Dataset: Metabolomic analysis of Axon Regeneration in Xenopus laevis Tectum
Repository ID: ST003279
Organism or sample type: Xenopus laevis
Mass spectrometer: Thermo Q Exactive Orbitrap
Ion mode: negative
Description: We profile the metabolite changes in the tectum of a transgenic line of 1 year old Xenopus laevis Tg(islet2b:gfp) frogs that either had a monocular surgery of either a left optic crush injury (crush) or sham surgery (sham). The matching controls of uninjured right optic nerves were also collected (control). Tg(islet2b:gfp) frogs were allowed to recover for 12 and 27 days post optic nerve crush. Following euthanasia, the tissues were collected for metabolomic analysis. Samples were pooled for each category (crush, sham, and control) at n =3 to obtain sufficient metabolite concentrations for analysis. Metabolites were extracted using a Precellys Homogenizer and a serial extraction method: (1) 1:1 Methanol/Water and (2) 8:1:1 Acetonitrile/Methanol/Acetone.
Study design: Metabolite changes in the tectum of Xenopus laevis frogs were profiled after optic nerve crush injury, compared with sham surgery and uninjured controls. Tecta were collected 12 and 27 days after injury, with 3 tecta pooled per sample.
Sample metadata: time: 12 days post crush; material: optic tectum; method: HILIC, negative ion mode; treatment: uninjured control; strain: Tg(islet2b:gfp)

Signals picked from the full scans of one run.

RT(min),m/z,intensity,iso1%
12.14,173.084,6.0e4,13
12.14,205.839,5.4e4,-
12.14,159.869,4.1e4,-
12.14,231.071,3.8e4,-
12.14,135.970,3.7e4,-
12.14,345.184,3.6e4,-
12.14,206.013,3.3e4,-
12.14,162.902,3.0e4,-
12.14,260.141,2.9e4,-
12.14,224.803,2.8e4,-
12.14,305.964,2.7e4,-
12.14,232.109,2.6e4,-
12.14,246.125,2.6e4,-
12.14,163.839,2.6e4,-
12.14,307.961,2.3e4,-
12.14,236.096,2.3e4,-
12.14,222.080,2.2e4,-
12.14,259.816,2.1e4,-
12.14,277.131,1.6e4,-
12.14,142.896,1.5e4,-
12.14,241.758,1.4e4,-
12.14,423.208,1.4e4,-
12.14,279.056,1.3e4,-
12.14,191.855,1.3e4,-
12.14,263.115,1.2e4,-
12.14,249.099,1.2e4,-
12.14,257.047,1.2e4,-
12.14,128.932,1.1e4,-
12.14,226.801,1.1e4,-
12.14,335.999,1.0e4,-
12.14,131.989,1.0e4,-
12.14,178.815,9.9e3,-
12.14,204.944,9.8e3,-
12.14,231.818,9.8e3,-
12.14,125.898,8.5e3,-
12.14,165.902,8.3e3,-
12.14,219.091,8.2e3,-
12.15,381.161,1.1e5,22
12.15,178.880,7.3e4,-
12.15,386.075,4.7e4,13
